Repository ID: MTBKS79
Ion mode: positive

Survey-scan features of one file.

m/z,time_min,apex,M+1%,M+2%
303.646,52.51,8.0e4,45,-
724.371,52.51,7.1e4,-,-
608.307,52.51,6.6e4,-,-
380.032,52.56,2.0e5,-,-
236.184,52.76,1.4e5,7,-
378.035,52.78,7.2e5,14,29
236.184,52.81,1.2e5,8,-
1139.655,52.83,1.7e5,-,-
378.035,52.88,6.9e5,-,-
235.180,53.16,6.2e5,-,-
1124.683,53.16,5.5e5,37,-
380.032,53.16,2.1e5,-,-
1140.658,53.19,1.2e5,-,-
236.184,53.27,1.3e5,-,-
380.032,53.33,1.9e5,-,-
378.035,53.41,6.9e5,-,-
726.360,53.41,1.5e5,-,-
377.041,53.41,1.4e5,-,-
235.180,53.55,6.1e5,-,-
377.041,53.58,1.2e5,-,-
599.409,53.64,6.6e4,40,-
378.035,53.78,6.5e5,-,-
380.032,53.78,2.0e5,-,-
378.035,53.87,6.6e5,-,-
377.041,53.87,1.2e5,-,-
236.184,54.04,1.4e5,-,-
236.184,54.10,1.1e5,-,-
378.035,54.12,6.1e5,-,-
380.032,54.18,1.8e5,-,-
236.184,54.24,1.3e5,-,-
766.547,54.27,7.6e4,52,-
380.032,54.38,1.8e5,19,-
380.032,54.61,1.8e5,18,-
378.035,54.64,6.2e5,-,-
377.041,54.64,1.2e5,-,-
236.184,54.75,1.2e5,-,-
378.035,54.87,6.1e5,-,-
235.180,55.04,9.3e5,22,-
376.038,55.07,1.8e6,15,88
540.612,55.07,6.4e5,74,-
376.034,55.07,2.6e5,18,26
304.641,55.07,9.0e4,-,-
381.036,55.07,8.4e4,12,-
609.238,55.07,7.5e4,-,-
188.020,55.09,6.2e4,-,-
625.276,55.14,1.0e5,29,-
1114.554,55.14,6.4e4,120,-
810.939,55.17,6.8e4,-,-
1360.763,55.17,6.2e4,168,-
308.001,55.19,8.6e5,-,-
236.184,55.19,1.5e5,-,-
311.001,55.19,1.2e5,-,-
311.995,55.27,2.2e5,21,-
307.997,55.32,1.2e5,-,-
308.001,55.42,1.0e6,14,80
311.995,55.42,2.6e5,21,-
811.921,55.42,1.5e5,10,-
265.954,55.42,7.9e4,-,-
267.951,55.42,7.2e4,-,-
267.951,55.52,7.0e4,-,-
309.004,55.57,1.1e5,-,-
236.184,55.57,7.8e4,-,-
609.270,55.69,2.8e5,-,-
609.293,55.69,1.2e5,-,-
309.005,55.69,1.1e5,-,-
304.643,55.69,7.5e4,-,-
310.002,55.69,7.0e4,-,-
307.994,55.71,1.2e5,-,-
811.432,55.79,3.5e5,-,-
811.936,55.79,1.0e5,-,-
610.275,55.79,9.7e4,-,-
376.041,55.79,9.2e4,-,-
1123.714,55.79,8.8e4,65,-
609.310,55.79,7.5e4,-,-
309.007,55.79,6.9e4,-,-
311.001,55.86,1.1e5,-,-
311.995,55.89,2.5e5,14,8
308.001,55.91,1.1e6,-,-
609.293,55.91,1.7e5,-,-
540.613,55.91,1.6e5,68,-
1101.671,55.91,1.0e5,57,-
267.951,55.91,9.2e4,-,-
236.184,55.91,7.4e4,-,-
609.238,55.91,7.2e4,27,-
376.040,55.94,1.3e5,22,100
376.038,55.98,1.6e5,-,-
235.180,56.01,3.7e5,-,-
311.995,56.01,2.4e5,19,-
309.004,56.01,1.3e5,-,-
265.954,56.01,9.4e4,-,-
304.641,56.01,7.0e4,-,-
309.995,56.03,1.1e5,-,-
309.991,56.03,9.0e4,-,-
235.179,56.03,7.2e4,-,-
267.951,56.06,8.6e4,-,-
309.004,56.13,1.3e5,-,-
308.002,56.28,9.9e5,10,-
235.181,56.28,4.0e5,18,-
609.271,56.28,2.3e5,-,-
311.002,56.28,1.3e5,-,-
265.954,56.28,8.3e4,-,-
376.038,56.36,1.6e5,-,-
609.293,56.36,1.6e5,-,-
267.951,56.36,9.4e4,-,-
304.642,56.36,9.2e4,-,-
378.036,56.38,1.4e5,-,-
308.001,56.60,6.1e5,-,-
267.951,56.63,6.2e4,-,-
609.269,56.65,7.2e4,-,-
376.039,56.75,7.5e4,-,-
